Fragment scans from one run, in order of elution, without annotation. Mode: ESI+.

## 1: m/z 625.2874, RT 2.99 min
HIGH [50-100%] at m/z 622.0286.
MID [10-50%] at m/z 623.0312 540.0060.
LOW [0-10%] at m/z 477.9904 558.0164 475.9920 393.9704 455.9872.

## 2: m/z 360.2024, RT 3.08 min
HIGH [50-100%] at m/z 128.0704.
MID [10-50%] at m/z 156.0654 174.0742 101.0597.
LOW [0-10%] at m/z 201.1196 110.0583 342.2237 314.1913 156.1036 344.1748 326.1945 213.1033.

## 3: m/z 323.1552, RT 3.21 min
HIGH [50-100%] at m/z 164.0709.
MID [10-50%] at m/z 136.0752 204.1380 124.0755 182.0829.
LOW [0-10%] at m/z 165.0747 222.1486 147.0433 220.1314 176.1422 267.1150 205.1313 122.0591 265.0955 160.1176.

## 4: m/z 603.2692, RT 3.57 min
HIGH [50-100%] at m/z 415.1638 263.0798.
MID [10-50%] at m/z 245.0683 416.1673 227.0607 264.0844.
LOW [0-10%] at m/z 417.1696 433.1684 246.0720 281.0913.

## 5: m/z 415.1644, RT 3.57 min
HIGH [50-100%] at m/z 245.0689 263.0793 227.0587.
MID [10-50%] at m/z 209.0482.
LOW [0-10%] at m/z 246.0715 189.0443 415.1661 209.0727 210.0487 223.0925 171.0329 228.0586 267.1219 247.0648 153.0226 207.0654 264.0793 413.2183.

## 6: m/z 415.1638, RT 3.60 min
HIGH [50-100%] at m/z 245.0697.
MID [10-50%] at m/z 227.0598 263.0812 209.0508 209.0770.
LOW [0-10%] at m/z 171.0322 281.0922 237.1116 137.0570 123.0381 246.0695 213.0250 413.2668 197.0708 261.0477 100.0772 248.0741 264.0876.

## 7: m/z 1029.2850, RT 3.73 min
HIGH [50-100%] at m/z 387.0752 699.1735.
MID [10-50%] at m/z 700.1797 369.0643 388.0789.
LOW [0-10%] at m/z 701.1808 375.0826 370.0678 389.0775 353.1012.

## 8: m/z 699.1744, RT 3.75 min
HIGH [50-100%] at m/z 387.0753 369.0648.
MID [10-50%] at m/z 388.0803 367.2091 353.0967 343.0887.
LOW [0-10%] at m/z 325.0739 405.0818 344.0896 389.0796 699.1664 370.0637 369.2274 123.0415 365.1982 341.0780 371.1366 367.1707.

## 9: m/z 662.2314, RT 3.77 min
HIGH [50-100%] at m/z 295.0953.
MID [10-50%] at m/z 267.1006 296.0975.
LOW [0-10%] at m/z 313.1078 268.1051 249.0919 123.0449 387.0805 297.1342 253.0903 405.0419 269.0887.

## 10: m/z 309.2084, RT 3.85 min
HIGH [50-100%] at m/z 156.0766.
MID [10-50%] at m/z 156.0111 108.0444 92.0501 245.1025 154.0603 218.0227.
LOW [0-10%] at m/z 173.0570 155.0686 230.0794 127.0503 157.0784.

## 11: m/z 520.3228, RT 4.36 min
HIGH [50-100%] at m/z 520.3260.
LOW [0-10%] at m/z 255.1187 384.2570 161.1348 138.0585 124.0797 197.0775 225.0780 187.0275 139.0746 146.0620 293.1299.

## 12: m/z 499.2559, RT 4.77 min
HIGH [50-100%] at m/z 305.1272.
MID [10-50%] at m/z 287.1152 269.1072 306.1312 288.1212 123.0418 237.1072 499.2523.
LOW [0-10%] at m/z 137.0568 251.0965 404.2800 386.2667 251.1264 497.2622 195.0996 265.1076 223.0964 193.0836.

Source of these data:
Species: Ceratotherium simum simum
Acquired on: maXis
Preparation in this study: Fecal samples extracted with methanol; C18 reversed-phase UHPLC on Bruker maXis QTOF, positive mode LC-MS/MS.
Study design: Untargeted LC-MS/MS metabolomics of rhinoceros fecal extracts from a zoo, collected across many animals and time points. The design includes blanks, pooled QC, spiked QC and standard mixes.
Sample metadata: extract: methanol; method: C18 UHPLC, Bruker maXis QTOF, positive mode; material: feces
Dataset: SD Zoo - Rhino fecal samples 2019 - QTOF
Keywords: rhino, transition, fecal metabolome
